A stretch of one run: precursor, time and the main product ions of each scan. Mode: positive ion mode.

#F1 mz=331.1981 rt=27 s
[105.0332,27]
[130.0488,6]
[147.0773,5]
[149.0598,100]
[150.0648,14]
[157.1354,4]

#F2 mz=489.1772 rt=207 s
[131.0506,14]
[137.0594,100]
[145.0734,11]
[147.0429,39]
[161.0583,34]
[162.0670,15]
[163.0755,15]
[173.0598,23]
[249.0896,16]
[259.0739,14]
[277.0818,23]
[278.0848,14]
[297.1129,37]
[298.1164,13]

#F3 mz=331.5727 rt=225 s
[105.0339,12]
[117.0339,18]
[128.9839,5]
[145.0285,89]
[146.0322,8]
[149.0596,100]
[150.0633,13]
[157.0097,9]
[177.0551,88]
[178.0572,7]
[199.0324,10]
[287.0523,13]

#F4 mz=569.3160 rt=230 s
[167.0721,5]
[286.1761,10]
[287.0559,30]
[288.0576,40]
[289.0569,11]
[569.3148,100]

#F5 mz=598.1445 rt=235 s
[169.0490,9]
[287.0549,100]
[288.0595,18]
[289.0616,7]
[308.0252,10]
[309.0367,73]
[310.0381,8]
[343.0123,7]
[361.0233,19]
[362.0238,6]
[379.0346,24]
[380.0432,8]
[455.0955,89]
[456.1031,9]

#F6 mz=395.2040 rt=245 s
[393.1885,20]
[395.2042,100]

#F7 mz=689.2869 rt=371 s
[556.1994,2]
[557.1985,3]
[629.2192,2]
[630.2236,1]
[631.2343,1]
[645.2444,1]
[657.2537,9]
[658.2623,19]
[659.2746,7]
[660.2647,5]
[671.2764,9]
[672.2715,7]
[673.2788,1]
[689.2821,100]

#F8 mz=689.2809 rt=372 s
[497.1825,2]
[556.2042,1]
[557.1992,3]
[630.2240,2]
[643.2523,1]
[657.2580,9]
[658.2618,19]
[659.2661,12]
[660.2675,5]
[671.2715,11]
[672.2701,6]
[673.2766,3]
[674.2701,1]
[689.2814,100]

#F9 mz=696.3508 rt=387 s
[135.1163,8]
[243.2062,10]
[261.2216,100]
[262.2265,12]
[277.1366,15]
[347.1027,9]
[353.2685,19]
[354.2704,9]
[358.1629,48]
[358.6686,21]
[537.3080,57]
[538.3075,13]

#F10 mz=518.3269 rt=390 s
[104.1071,23]
[124.9993,6]
[184.0733,100]
[185.0762,6]
[258.1112,4]
[335.2589,3]
[500.3114,6]
[518.3218,23]

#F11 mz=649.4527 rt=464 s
[337.1038,26]
[338.1031,8]
[649.4513,100]

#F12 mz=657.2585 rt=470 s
[468.1729,2]
[496.1802,2]
[569.2402,33]
[570.2439,17]
[571.2413,8]
[597.1292,3]
[597.2335,100]
[598.2382,55]
[599.2347,24]
[600.2394,6]
[601.2673,3]
[629.2584,8]
[630.2585,3]
[657.2562,25]

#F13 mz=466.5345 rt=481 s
[95.0840,9]
[339.2915,25]
[340.2899,5]
[466.5348,100]

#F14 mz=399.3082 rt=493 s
[175.0151,12]
[176.0234,5]
[231.0773,11]
[247.9295,4]
[399.3079,100]

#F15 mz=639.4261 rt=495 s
[313.2746,2]
[495.4047,7]
[496.4092,3]
[513.4156,2]
[577.2832,17]
[578.2809,6]
[607.2854,7]
[608.2859,3]
[609.2744,2]
[637.2175,4]
[637.3023,100]

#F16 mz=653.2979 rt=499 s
[337.1041,100]
[338.1086,15]
[551.2585,21]
[579.2606,29]
[580.2651,12]
[583.2864,24]
[584.3008,10]
[611.2848,72]
[612.2896,34]
[613.2923,9]
[621.2665,18]
[622.2655,13]
[625.3030,13]
[653.2961,34]

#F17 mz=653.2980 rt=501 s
[337.0424,7]
[337.1033,100]
[338.1064,18]
[551.2616,17]
[552.2617,8]
[579.2551,18]
[580.2581,7]
[583.2902,25]
[610.2812,8]
[611.2819,55]
[612.2902,27]
[621.2741,17]
[625.2991,9]
[653.2980,21]

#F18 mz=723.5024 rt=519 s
[148.9978,38]
[239.2389,14]
[335.2603,11]
[551.5032,100]
[552.5022,32]
[575.5088,10]
[595.4665,12]
[596.4740,10]
[597.4887,13]
[599.5057,34]
[600.5105,10]
[601.5178,39]
[721.4798,17]
[723.4952,20]

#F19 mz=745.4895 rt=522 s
[148.9984,28]
[195.0030,100]
[259.2026,15]
[306.2782,14]
[307.2263,28]
[308.2956,28]
[333.2388,12]
[551.5046,15]
[573.4811,13]
[583.4316,26]
[601.5142,12]
[603.5358,44]
[604.5372,16]
[745.4958,20]

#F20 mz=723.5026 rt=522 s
[148.9975,28]
[239.2361,11]
[313.2740,11]
[551.5035,100]
[552.5056,35]
[553.5047,8]
[595.4695,23]
[597.4780,16]
[599.4995,25]
[600.5084,11]
[601.5192,34]
[602.5219,8]
[721.4806,14]
[723.4958,24]

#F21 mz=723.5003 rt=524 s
[95.0865,13]
[148.9961,55]
[239.2361,13]
[313.2747,16]
[551.5038,100]
[552.5080,41]
[553.5072,12]
[595.4581,16]
[597.4797,26]
[598.4881,11]
[599.5035,38]
[601.5214,35]
[721.4775,13]
[723.4938,25]

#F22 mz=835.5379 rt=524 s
[109.0990,3]
[239.2387,4]
[263.2366,4]
[265.2576,2]
[313.2749,6]
[314.2794,3]
[573.4872,5]
[575.5024,100]
[576.5087,45]
[577.5154,20]
[578.5132,6]
[831.5013,2]
[832.5068,2]

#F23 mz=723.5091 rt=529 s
[148.9974,42]
[239.2340,13]
[313.2761,14]
[551.5049,100]
[552.5044,38]
[593.2713,11]
[595.4752,13]
[597.4826,25]
[598.4879,10]
[599.5039,38]
[600.5069,17]
[601.5180,46]
[602.5257,12]
[721.4764,14]

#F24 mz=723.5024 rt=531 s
[148.9963,47]
[239.2390,17]
[313.2679,13]
[551.5048,100]
[552.5052,36]
[553.5122,11]
[575.5052,13]
[595.4707,19]
[597.4815,20]
[599.5032,39]
[601.5179,43]
[602.5231,14]
[721.4807,13]
[723.4954,24]

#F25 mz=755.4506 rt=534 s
[137.0592,5]
[184.0731,100]
[185.0756,3]
[231.1762,2]
[249.1844,3]
[277.1793,17]
[278.1830,3]
[351.2155,2]
[611.4299,15]
[612.4359,6]

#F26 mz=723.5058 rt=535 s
[148.9985,43]
[239.2361,15]
[313.2706,10]
[551.5020,100]
[552.5049,37]
[595.4672,13]
[596.4713,11]
[597.4901,29]
[598.4898,14]
[599.5008,28]
[600.5081,13]
[601.5209,42]
[602.5230,10]
[721.4808,21]

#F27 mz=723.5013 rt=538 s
[148.9969,61]
[239.2379,11]
[313.2746,12]
[551.5039,100]
[552.5044,42]
[553.5110,11]
[573.4899,11]
[595.4692,16]
[597.4853,20]
[599.5041,39]
[600.5162,16]
[601.5193,44]
[721.4775,16]
[723.4926,44]

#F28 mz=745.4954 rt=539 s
[148.9985,32]
[195.0036,100]
[306.2752,11]
[308.2962,32]
[337.2733,10]
[551.5082,34]
[573.4863,15]
[577.5231,14]
[601.5215,22]
[603.5392,92]
[604.5361,29]
[623.5032,19]
[743.4652,11]
[745.4885,24]

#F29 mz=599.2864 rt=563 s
[95.0852,4]
[165.0872,4]
[221.1549,5]
[340.2384,4]
[425.1976,6]
[437.1932,5]
[438.2071,4]
[439.2136,9]
[526.2603,3]
[539.2680,70]
[540.2695,32]
[541.2794,3]
[571.2972,5]
[599.2866,100]

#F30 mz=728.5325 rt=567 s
[95.0872,5]
[109.1016,8]
[135.1165,6]
[183.0437,10]
[335.2610,5]
[337.2714,7]
[341.3083,9]
[553.5151,6]
[599.5046,32]
[600.5073,16]
[601.5200,100]
[602.5239,32]
[603.5281,12]
[725.5079,5]

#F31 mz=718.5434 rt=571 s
[109.1030,8]
[121.1012,7]
[148.9959,35]
[239.2375,18]
[313.2748,15]
[551.5022,37]
[573.4889,16]
[574.4879,12]
[575.5065,100]
[576.5065,34]
[577.5153,65]
[578.5234,22]
[595.4745,20]
[597.4800,20]

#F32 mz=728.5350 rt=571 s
[95.0853,7]
[121.1017,6]
[135.1152,8]
[148.9950,6]
[183.0414,14]
[263.2343,6]
[335.2573,7]
[341.3062,7]
[553.5095,6]
[599.5012,42]
[600.5076,18]
[601.5183,100]
[602.5228,42]
[603.5289,11]

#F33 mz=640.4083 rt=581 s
[148.9977,11]
[617.4041,12]
[617.8997,12]
[640.4061,100]

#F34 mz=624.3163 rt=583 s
[461.2336,2]
[561.2868,23]
[562.2898,10]
[593.2775,4]
[621.3079,100]
[622.0286,16]
[622.3113,50]

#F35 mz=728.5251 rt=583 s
[121.1019,7]
[183.0425,15]
[261.2219,7]
[267.2695,5]
[335.2585,5]
[337.2742,4]
[341.3042,5]
[552.4968,4]
[553.5080,5]
[599.5035,41]
[600.5079,18]
[601.5204,100]
[602.5233,37]
[603.5285,10]

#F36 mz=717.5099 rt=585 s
[148.9961,29]
[239.2367,13]
[389.2527,8]
[447.2966,9]
[563.3741,10]
[573.4863,38]
[574.4882,11]
[575.5040,100]
[576.5067,33]
[577.5187,59]
[578.5175,22]
[589.5138,13]
[595.4661,17]
[597.4897,9]

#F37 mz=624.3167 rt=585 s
[477.9893,4]
[540.0057,10]
[558.0173,3]
[561.2870,6]
[562.2896,3]
[621.3075,27]
[622.0294,100]
[622.3126,13]

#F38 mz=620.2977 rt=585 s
[331.9547,8]
[351.9614,8]
[393.9709,18]
[413.9770,11]
[415.9742,12]
[455.9888,15]
[475.9927,20]
[477.9893,39]
[540.0057,100]
[541.0084,11]
[558.0169,35]
[561.2874,45]
[562.2903,19]
[593.2796,8]

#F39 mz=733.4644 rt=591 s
[111.0455,5]
[137.0598,28]
[183.0411,6]
[184.0726,13]
[231.1753,9]
[249.1841,20]
[277.1800,100]
[278.1838,17]
[295.1912,6]
[313.2748,9]
[351.2165,9]
[589.4460,76]
[590.4496,38]
[591.4489,7]

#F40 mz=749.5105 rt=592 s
[148.9975,100]
[184.0731,61]
[195.0027,40]
[577.5174,28]
[601.5182,18]
[602.5225,11]
[605.5436,14]
[621.4872,23]
[623.5049,43]
[624.5049,17]
[629.4437,12]
[746.4763,16]
[747.4920,31]
[749.5110,78]

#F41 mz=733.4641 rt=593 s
[137.0601,25]
[184.0745,17]
[231.1732,12]
[249.1844,17]
[277.1798,94]
[278.1834,11]
[295.1918,6]
[313.2731,9]
[351.2144,11]
[589.4465,100]
[590.4474,39]
[591.4556,10]
[605.5433,6]
[607.4607,8]

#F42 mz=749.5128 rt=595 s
[148.9973,100]
[167.0068,11]
[184.0735,65]
[195.0038,37]
[577.5164,27]
[578.5226,14]
[601.5247,19]
[621.4849,28]
[622.4868,12]
[623.5004,51]
[624.5067,25]
[746.4746,14]
[747.4979,41]
[749.5095,71]

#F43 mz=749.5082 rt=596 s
[148.9967,100]
[167.0066,14]
[184.0733,36]
[195.0011,35]
[552.5050,12]
[577.5171,35]
[578.5211,13]
[601.5187,26]
[621.4824,26]
[623.5037,49]
[624.5057,27]
[746.4847,17]
[747.4938,35]
[749.5107,71]

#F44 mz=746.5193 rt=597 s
[148.9973,88]
[184.0736,48]
[195.0020,100]
[551.5056,14]
[577.5196,18]
[599.5050,15]
[600.5063,12]
[601.5197,52]
[602.5219,18]
[603.5359,41]
[604.5403,17]
[621.4807,26]
[623.5006,41]
[624.5021,13]

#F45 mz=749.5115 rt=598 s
[148.9968,100]
[184.0731,30]
[195.0034,38]
[505.3370,13]
[575.4995,14]
[577.5200,30]
[601.5164,24]
[602.5248,13]
[621.4837,17]
[623.5036,46]
[624.5004,21]
[746.4855,15]
[747.4922,30]
[749.5078,74]

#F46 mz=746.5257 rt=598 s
[148.9966,54]
[184.0719,33]
[195.0028,100]
[551.5037,29]
[575.4980,10]
[577.5176,18]
[601.5195,36]
[602.5258,18]
[603.5343,41]
[604.5455,14]
[621.4841,19]
[622.4906,11]
[623.4998,36]
[624.5056,11]

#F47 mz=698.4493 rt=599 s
[123.1178,5]
[183.0417,15]
[239.2371,11]
[261.2218,6]
[263.2349,12]
[313.2742,18]
[337.2746,9]
[573.4879,58]
[574.4897,19]
[575.5049,100]
[576.5076,31]
[597.4888,6]
[599.5052,6]
[698.4503,53]

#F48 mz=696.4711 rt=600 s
[95.0858,14]
[148.9958,8]
[183.0410,12]
[239.2382,17]
[263.2358,7]
[313.2760,18]
[335.2558,7]
[337.2714,10]
[573.4868,79]
[574.4899,31]
[575.5034,100]
[597.4868,14]
[598.4945,8]
[599.5012,14]

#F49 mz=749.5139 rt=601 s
[148.9970,100]
[184.0742,27]
[195.0029,33]
[575.5096,12]
[577.5196,13]
[601.5204,30]
[605.5479,12]
[621.4863,21]
[622.4918,12]
[623.5018,44]
[624.5063,19]
[746.4922,18]
[747.4918,33]
[749.5127,67]

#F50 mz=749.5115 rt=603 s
[148.9969,100]
[184.0744,40]
[195.0020,44]
[575.5040,15]
[577.5189,29]
[601.5225,30]
[602.5242,13]
[605.5444,13]
[621.4839,19]
[623.5032,62]
[624.5052,23]
[746.4830,19]
[747.4915,32]
[749.5078,83]

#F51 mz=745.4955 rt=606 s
[148.9971,72]
[184.0719,36]
[195.0026,100]
[551.4999,22]
[575.5052,29]
[577.5160,15]
[599.5039,22]
[601.5183,58]
[602.5208,29]
[603.5381,32]
[621.4891,21]
[623.4984,37]
[743.4692,13]
[745.4861,47]

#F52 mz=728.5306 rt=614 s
[109.1009,4]
[123.1162,5]
[135.1166,5]
[148.9953,7]
[183.0400,12]
[261.2226,9]
[337.2748,6]
[341.3069,8]
[599.5027,36]
[600.5042,17]
[601.5193,100]
[602.5245,32]
[603.5284,12]
[725.5044,5]

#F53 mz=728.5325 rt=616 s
[135.1159,5]
[148.9980,8]
[183.0413,12]
[261.2227,7]
[263.2358,5]
[267.2707,6]
[317.2440,5]
[335.2578,5]
[341.3033,8]
[599.5014,27]
[600.5063,14]
[601.5190,100]
[602.5233,35]
[603.5255,11]

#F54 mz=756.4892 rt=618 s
[184.0734,80]
[185.0736,3]
[200.1205,4]
[313.2787,5]
[337.0982,4]
[337.1669,4]
[573.4853,6]
[575.5061,10]
[627.5408,4]
[631.5711,9]
[632.5777,5]
[733.4912,4]
[733.9917,4]
[756.4908,100]

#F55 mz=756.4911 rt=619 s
[87.0440,3]
[184.0729,80]
[337.1040,4]
[337.1667,5]
[417.2429,5]
[475.2881,3]
[573.4902,4]
[575.4997,10]
[627.5302,3]
[629.5551,3]
[631.5681,8]
[632.5678,4]
[733.4859,5]
[756.4913,100]

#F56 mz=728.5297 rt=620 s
[109.1006,5]
[135.1167,7]
[148.9965,10]
[149.1335,5]
[183.0410,9]
[261.2209,6]
[267.2669,4]
[341.3046,9]
[599.5004,26]
[600.5119,14]
[601.5196,100]
[602.5233,36]
[603.5301,10]
[725.5031,8]

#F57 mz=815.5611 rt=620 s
[184.0703,9]
[337.1035,16]
[348.2556,4]
[621.4152,3]
[629.5508,14]
[630.5587,3]
[631.5607,5]
[673.6125,6]
[686.6086,3]
[687.6228,6]
[812.6198,5]
[813.5237,3]
[813.6253,5]
[815.5627,100]

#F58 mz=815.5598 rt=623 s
[184.0738,10]
[337.1002,8]
[563.3736,5]
[575.4995,7]
[629.5502,21]
[630.5541,6]
[631.5653,4]
[686.6077,5]
[687.6060,6]
[689.5178,4]
[745.4728,4]
[812.6175,9]
[813.6291,5]
[815.5615,100]

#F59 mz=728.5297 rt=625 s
[135.1167,5]
[148.9974,11]
[183.0405,12]
[263.2384,5]
[335.2589,5]
[337.2738,5]
[341.3052,7]
[598.4948,4]
[599.4995,19]
[600.5036,8]
[601.5193,100]
[602.5219,39]
[603.5328,9]
[725.4949,8]

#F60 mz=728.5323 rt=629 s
[95.0866,5]
[148.9993,11]
[183.0407,10]
[261.2227,7]
[263.2344,5]
[337.2742,5]
[341.3066,8]
[577.5147,5]
[599.4974,16]
[600.5053,10]
[601.5182,100]
[602.5237,44]
[603.5283,11]
[725.4988,9]

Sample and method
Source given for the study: food metagenome
Mass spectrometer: maXis
This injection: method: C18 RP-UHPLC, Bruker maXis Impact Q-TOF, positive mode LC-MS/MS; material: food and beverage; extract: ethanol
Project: Global Foodomics dataset 3500
